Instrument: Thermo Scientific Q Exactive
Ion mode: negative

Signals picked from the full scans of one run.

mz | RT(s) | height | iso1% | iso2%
613.161 | 772 | 2.2e5 | - | -
328.059 | 772 | 1.5e6 | - | -
173.057 | 772 | 3.8e5 | - | -
165.019 | 772 | 2.9e5 | - | -
361.997 | 772 | 2.6e5 | - | -
272.089 | 772 | 3.1e5 | - | -
132.966 | 773 | 5.0e5 | - | -
146.103 | 773 | 3.9e5 | - | -
312.937 | 773 | 2.6e5 | - | -
200.054 | 774 | 1.2e6 | - | -
220.065 | 774 | 5.7e5 | 15 | -
353.050 | 774 | 3.4e5 | - | -
132.965 | 774 | 5.9e5 | - | -
148.033 | 774 | 3.9e5 | - | -
158.043 | 774 | 3.2e5 | - | -
145.989 | 774 | 2.5e5 | - | -
140.963 | 774 | 2.2e5 | - | -
120.055 | 774 | 2.8e5 | - | -
72.009 | 774 | 5.7e5 | - | -
191.056 | 774 | 2.4e5 | - | -
233.992 | 775 | 4.0e5 | - | -
328.080 | 775 | 3.0e5 | - | -
294.013 | 775 | 6.4e5 | - | -
103.040 | 775 | 3.7e5 | - | -
100.040 | 776 | 2.4e5 | - | -
118.100 | 776 | 2.2e5 | - | -
87.009 | 776 | 7.8e5 | - | -
98.967 | 776 | 1.1e6 | - | -
203.056 | 776 | 8.2e5 | 11 | -
221.053 | 776 | 6.7e5 | - | -
137.892 | 776 | 6.0e5 | - | -
304.061 | 776 | 5.7e5 | 11 | -
279.035 | 776 | 3.5e5 | - | -
115.921 | 776 | 3.3e5 | - | -
223.050 | 776 | 2.5e5 | - | -
225.004 | 777 | 8.0e5 | - | -
370.127 | 777 | 4.9e5 | - | -
217.072 | 777 | 4.6e5 | - | -
296.009 | 777 | 2.6e5 | - | -
245.067 | 777 | 2.6e5 | - | -
